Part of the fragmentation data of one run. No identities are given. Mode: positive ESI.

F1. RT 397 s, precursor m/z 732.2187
> 10 %	184.073
≤ 10 %	591.525,590.523,185.076

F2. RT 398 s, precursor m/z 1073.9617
> 10 %	1073.957,760.598,734.568
≤ 10 %	760.559,184.072

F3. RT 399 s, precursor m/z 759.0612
> 10 %	185.077,184.073
≤ 10 %	756.546,735.573,734.575

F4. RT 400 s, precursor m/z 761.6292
> 10 %	759.157,185.075,184.073,125.000
≤ 10 %	578.519,497.342,496.340,184.962,184.857,86.098

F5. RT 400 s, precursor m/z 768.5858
> 10 %	768.577,627.533,184.073
≤ 10 %	760.588

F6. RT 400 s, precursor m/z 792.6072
> 10 %	651.531,607.557,606.548,605.546,184.073
≤ 10 %	734.563

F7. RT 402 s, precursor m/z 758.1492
> 10 %	184.073
≤ 10 %	755.601,185.077

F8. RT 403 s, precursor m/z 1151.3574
> 10 %	1151.358,782.567,760.585
≤ 10 %	783.572,761.581,723.505,723.478,599.501,184.073

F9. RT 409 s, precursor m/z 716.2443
> 10 %	575.500,554.536,184.075
≤ 10 %	609.265,601.504

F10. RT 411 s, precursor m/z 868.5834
> 10 %	810.598,727.563,683.595
≤ 10 %	184.073

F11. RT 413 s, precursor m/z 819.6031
> 10 %	761.589,678.554,634.584
≤ 10 %	677.548

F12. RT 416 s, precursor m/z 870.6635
> 10 %	870.658,812.612,184.072
≤ 10 %	787.605,685.599

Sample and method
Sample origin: Mus musculus
Time: 16 weeks of age
Material: dorsal root ganglia
Treatment: high-fat diet plus streptozotocin
Strain: C57BL/6
Title: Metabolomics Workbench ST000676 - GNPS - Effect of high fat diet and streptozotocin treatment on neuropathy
